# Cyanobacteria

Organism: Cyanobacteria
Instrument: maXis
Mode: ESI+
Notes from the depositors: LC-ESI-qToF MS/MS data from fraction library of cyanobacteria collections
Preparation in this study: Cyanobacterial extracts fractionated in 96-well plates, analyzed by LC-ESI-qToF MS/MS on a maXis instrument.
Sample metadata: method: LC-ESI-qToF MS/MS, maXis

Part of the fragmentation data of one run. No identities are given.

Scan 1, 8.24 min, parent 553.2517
553.255,100 421.253,11 551.305,10 518.825,8 521.812,8 229.893,8 418.897,8 442.316,8 266.136,8 441.255,7
258.906,7 410.000,7 495.267,7 317.204,7 220.932,7 301.979,7 288.928,7 226.948,6 269.144,6 331.809,6
448.022,6 502.013,6 417.253,6 424.262,6 480.401,6 243.940,6 261.178,6 284.179,6 420.181,6 430.822,6
550.295,6 419.196,6 422.268,5 550.370,4

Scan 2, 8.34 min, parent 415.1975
335.219,100 336.230,30 413.318,25 227.130,15 171.066,14 264.887,11 181.043,10 162.950,10 175.167,10 201.000,9
374.202,9 334.829,9 135.050,9 337.222,9 122.061,9 239.052,8 137.102,8 244.889,8 257.072,8 312.982,8
397.194,7 124.090,7 415.195,6 413.263,5

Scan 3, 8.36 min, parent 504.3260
504.328,100 502.311,48 236.127,13 502.392,12 179.071,12 335.145,11 492.736,9 223.147,9 150.129,8 133.086,7
147.060,7 347.180,7 145.097,7 396.186,7 439.319,7 465.230,7 332.121,6 346.839,6 381.291,6 257.100,6
501.344,6 151.079,6 202.161,6 206.151,6 213.878,6 501.144,6 172.104,6 180.138,6 253.152,6 310.876,6
367.330,6 444.317,6 304.179,6 336.214,6 342.873,6 373.205,6

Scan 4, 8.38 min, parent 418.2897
418.291,100 153.056,9 416.280,7 135.045,7 330.892,5 171.067,5 115.982,5 145.106,5 275.073,5 309.136,5
364.197,5 321.175,4 361.695,4 364.707,4 385.098,4 181.069,4 343.080,4 227.125,4 195.163,4 213.055,4
258.938,4 300.921,4 316.718,4 391.285,4 307.164,4 396.178,4 284.880,4 306.175,4 309.194,4 393.876,4
120.999,4 249.036,4 413.796,4 201.008,4 305.152,4 57.015,4

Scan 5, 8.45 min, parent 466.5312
466.534,100 425.214,11 463.450,10 282.126,8 382.855,7 244.077,7 339.224,7 97.101,6 220.944,6 464.392,6
352.160,5 424.176,5 310.870,5 392.996,5 435.847,5 133.990,5 380.907,5 464.229,5 464.328,5 242.281,5

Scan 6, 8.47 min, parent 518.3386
518.341,100 515.386,21 515.339,20 335.216,14 395.719,13 516.368,11 205.132,10 177.110,10 214.073,10 210.116,8
473.178,8 196.087,8 218.101,8 279.215,7 498.479,7 346.236,7 357.333,7 477.296,7 349.309,7 352.119,7
383.284,7 396.226,7 177.051,7 236.139,7 501.817,7 254.147,6 280.914,6 168.104,6 194.932,6 510.221,6
66.073,6 264.133,6 345.858,6 355.076,6 392.160,6 471.375,6

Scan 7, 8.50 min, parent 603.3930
603.399,100 263.125,16 389.207,10 305.170,10 409.268,10 405.824,10 165.137,9 188.105,9 600.343,9 601.376,9
601.336,8 202.120,8 327.704,8 361.211,8 235.098,8 279.214,8 362.196,8 418.291,8 543.362,8 556.947,8
197.954,7 272.160,7 288.918,7 362.226,7 179.117,7 249.128,7 293.175,7 345.215,7 233.018,7 239.088,7
301.199,7 226.951,7 353.204,7 139.126,7 333.949,7 334.125,7

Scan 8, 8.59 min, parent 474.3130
474.317,100 471.372,15 472.369,11 266.171,10 463.804,9 463.312,9 471.271,8 233.249,8 456.755,8 330.856,8
351.196,8 446.654,8 130.039,8 274.915,8 221.172,8 360.880,7 451.280,7 329.186,7 435.067,7 206.071,7
352.705,7 364.323,7 223.180,7 275.859,6 451.018,6 454.847,6 335.116,6 405.162,6 471.487,6 368.854,6
419.243,6 337.836,6 438.336,6 463.834,6

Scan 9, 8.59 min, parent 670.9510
670.952,100 669.396,28 226.948,27 158.968,19 311.285,17 599.347,17 475.115,16 466.921,16 636.301,16 361.195,15
596.762,15 332.201,15 614.362,15 286.165,15 607.364,15 591.450,14 628.329,14 215.151,14 360.247,14 614.433,14
638.919,14 499.281,14 287.135,13 336.236,13 355.214,13 603.637,13 627.456,13 430.909,13 507.262,13 566.838,13
659.476,13 205.161,12 364.186,12 478.749,12 601.995,12 608.866,12

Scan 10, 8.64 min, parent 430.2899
430.290,100 427.343,14 226.947,9 428.344,6 242.122,3 411.096,3 321.190,3 384.134,3 385.172,3 311.294,2
335.220,2 327.163,2 331.102,2 428.318,2 318.168,2

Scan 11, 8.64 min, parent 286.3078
286.309,100 284.294,20 133.116,8 269.311,8 189.088,7 278.075,6 99.113,6 187.044,6 277.177,6 265.895,6
259.185,5 268.302,5 161.204,5 202.009,5 139.076,5 220.937,4

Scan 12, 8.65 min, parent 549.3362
549.339,100 322.164,9 546.404,9 450.072,9 151.071,8 336.130,8 518.344,8 197.083,8 277.001,8 518.843,8
163.069,8 377.196,8 439.265,8 179.074,8 189.127,7 152.998,7 288.922,7 250.833,7 217.119,7 407.268,7
547.321,7 172.115,7 230.167,7 364.175,7 371.116,7 380.239,7 547.260,7 190.131,7 207.996,7 189.045,6
277.163,6 423.390,6 188.140,6 451.682,6 512.813,6 276.163,6

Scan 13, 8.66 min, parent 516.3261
516.333,100 266.137,21 202.124,19 456.310,18 175.114,14 248.134,12 344.176,10 202.040,10 174.086,9 303.168,9
193.125,8 203.125,8 239.251,8 247.118,7 253.193,7 473.230,7 169.185,7 249.134,7 407.184,7 174.131,7
283.310,7 194.081,7 304.165,7 513.309,7 212.068,7 345.188,7 231.083,7 236.164,7 405.227,7 211.066,6
213.076,6 457.300,6 172.111,6 157.101,6 232.122,6 265.231,6

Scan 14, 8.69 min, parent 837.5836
430.290,100 837.588,40 431.298,37 318.175,16 432.296,16 226.948,13 485.289,12 566.900,11 435.264,9 228.955,9
187.072,8 781.416,8 814.676,8 567.156,8 802.356,8 82.983,7 427.285,7 365.247,7 765.943,7 572.206,7
795.465,7 688.921,7 787.414,7 386.862,7 430.157,7 747.913,7 791.457,7 228.820,6 573.277,6 636.136,6
502.317,6 499.145,6 258.762,6 319.164,6 728.833,6 371.147,6

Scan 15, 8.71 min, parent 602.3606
602.369,100 201.123,16 274.137,14 226.957,13 191.006,11 139.128,10 203.163,10 182.113,9 419.313,9 254.109,9
346.106,9 535.121,9 176.151,8 256.133,8 490.226,8 498.893,8 389.669,8 450.469,8 514.148,8 112.869,8
217.042,8 228.136,8 391.266,8 445.083,7 542.333,7 181.152,7 247.162,7 284.216,7 466.531,7 493.281,7
543.378,7 151.074,7 371.197,7 386.228,7 150.126,7 177.154,7

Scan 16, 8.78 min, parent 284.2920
284.294,100 282.278,4 205.136,3 97.067,3 219.137,3 239.115,3 260.905,3 278.012,3 128.938,3 206.134,3
100.112,3 109.106,3 266.275,3 121.062,3 279.215,3 123.015,2 199.139,2 264.026,2 233.997,2 160.891,2
246.861,2 184.881,2 239.056,2 280.123,2 247.239,2

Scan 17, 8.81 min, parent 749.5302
749.537,100 466.530,17 465.186,15 498.910,10 463.226,9 594.698,9 207.101,9 395.209,9 734.518,9 745.492,9
192.070,8 677.875,8 442.305,8 461.258,8 707.447,8 707.923,8 725.340,7 248.161,7 602.342,7 629.966,7
747.505,7 747.042,7 746.597,6 709.364,5

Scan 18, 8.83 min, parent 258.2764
258.279,100 256.262,11 85.115,9 222.239,9 230.751,9 97.067,8 168.092,8 232.153,8 256.217,8 146.022,8
143.882,7 238.196,7 139.013,7 196.910,7 208.142,7 116.903,6 109.106,6 240.274,4

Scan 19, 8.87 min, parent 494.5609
494.563,100 248.126,11 226.953,9 492.832,9 193.117,9 266.147,8 492.544,8 156.982,6 471.820,6 123.103,6
330.242,5 405.756,5 490.729,5 267.283,5 355.158,5 455.319,5 306.938,5 449.148,5 463.809,5 149.060,5
270.311,5 243.294,5 352.149,5 429.300,5 383.288,5 322.203,5 288.925,4 323.211,4 433.085,4 177.130,4
184.895,4 425.346,4 444.781,4 454.182,4 447.265,4 129.973,4

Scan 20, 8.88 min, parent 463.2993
461.271,100 225.077,84 129.009,81 460.801,81 419.798,78 422.142,70 389.257,68 351.182,62 328.237,61 353.155,61
381.906,61 401.150,61 192.119,59 319.360,59 461.303,58 243.074,55 159.081,54 327.211,54 442.203,54 134.067,53
396.976,50 450.516,50 278.129,49 393.881,49 420.818,49 169.187,47 250.143,47 337.204,47 190.124,38

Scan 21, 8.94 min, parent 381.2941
381.295,100 109.099,19 127.114,12 363.332,9 362.771,9 109.116,8 359.077,7 95.081,6 142.085,6 185.014,6
317.161,6 286.963,6 278.792,6 379.275,6 341.769,6 348.286,6 366.324,5 198.993,5 305.148,5 379.785,5
365.340,5 156.892,5 313.204,5

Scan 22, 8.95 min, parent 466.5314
466.532,100 464.338,14 133.063,7 463.294,7 191.105,7 233.133,7 243.278,7 250.141,7 183.150,6 242.281,6
149.096,6 109.097,6 232.134,6 332.875,6 407.818,6 412.283,6 317.150,6 164.077,6 307.203,6 139.069,5
145.102,5 251.211,5 355.113,5 147.081,5 177.143,5 286.299,5 401.126,5 178.970,5 306.238,5 364.874,5
368.196,5 426.146,5 332.182,5 440.860,5 279.148,4 190.124,4

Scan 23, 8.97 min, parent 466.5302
466.533,100 464.334,21 463.289,4 368.349,4 454.669,4 163.991,4 250.142,4 341.243,3 134.078,3 236.165,3
463.359,3 149.092,3 105.067,3 231.119,3 262.921,3 366.880,3 430.297,3 212.236,3 251.145,3 204.139,3
415.677,3 150.092,3 205.158,3 232.134,3 237.161,3 389.190,3 172.969,3 191.108,3 214.256,3 253.152,3
330.902,3 407.300,3 177.111,2 463.240,2

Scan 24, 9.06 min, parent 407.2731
407.275,100 183.027,15 167.966,12 190.839,10 263.152,9 226.948,9 405.341,9 343.882,9 184.030,9 196.102,9
222.115,9 243.295,9 116.044,8 250.176,8 295.152,8 292.221,8 315.372,7 373.099,7 358.234,7 360.891,7
278.179,6

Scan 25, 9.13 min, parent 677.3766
677.382,100 675.469,4 285.166,3 631.431,3 226.924,2 320.299,2 310.910,2 549.265,2 628.689,2 652.224,2
364.377,2 618.778,2 605.390,2 646.919,2 673.623,2 220.935,2 625.026,2 538.816,2 146.060,2 553.907,2
608.503,2 322.858,2 538.894,2 442.835,2 571.188,2 159.971,2 599.893,2 495.583,2 634.962,2 663.132,2
348.175,2 654.295,2 336.930,1 668.883,1 671.289,1

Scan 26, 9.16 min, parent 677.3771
677.380,100 675.471,14 226.949,8 135.004,5 140.071,4 654.478,4 509.794,4 522.194,4 657.551,4 466.529,3
662.649,3 673.403,3 377.218,3 669.785,3 531.376,3 216.924,3 324.107,3 576.484,3 577.545,3 256.204,3
337.745,3 350.891,3 481.335,3 577.832,3 590.227,3 108.954,3 494.552,3 566.398,3 323.298,3 549.498,3
617.441,3 377.156,3 385.230,3 532.996,3 633.433,3 638.331,2

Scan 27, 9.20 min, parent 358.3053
358.308,100 288.924,12 292.162,9 319.260,7 247.130,6 194.044,6 286.980,6 276.869,6 79.957,6 292.907,6
315.837,5 353.210,5 136.848,5 282.280,5 321.087,5 297.891,5 280.100,5 293.166,5 220.935,5

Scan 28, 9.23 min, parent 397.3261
397.328,100 362.988,9 254.268,8 380.357,8 186.036,7 194.097,7 359.334,7 300.253,7 205.141,7 279.029,7
282.906,7 169.032,7 185.892,7 187.047,6 303.934,6

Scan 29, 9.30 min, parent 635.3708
635.377,100 205.084,40 251.093,27 430.913,23 362.922,20 158.965,16 226.952,15 233.080,15 633.420,13 269.099,12
575.343,12 211.094,11 526.939,11 193.047,10 348.156,10 632.386,10 289.162,9 430.950,9 208.955,9 336.171,9
351.271,9 119.093,9 180.098,9 234.070,9 188.072,9 396.230,9 252.096,8 587.420,8 320.138,8 411.371,8
352.059,8 463.230,8 577.367,8 134.835,8 291.183,8 350.161,8

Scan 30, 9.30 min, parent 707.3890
707.392,100 319.149,6 573.324,6 705.457,5 590.787,5 612.737,5 218.913,5 177.119,5 346.169,5 514.378,5
703.408,5 274.140,5 320.894,5 430.917,5 507.284,5 647.394,5 366.297,4 423.349,4 580.341,4 592.821,4
367.117,4 375.319,4 476.285,4 484.265,4 606.388,4 286.171,4 533.800,4 226.945,4 495.395,4 237.097,4
364.171,4 318.165,4 467.537,4 704.554,4 247.083,4 347.162,4
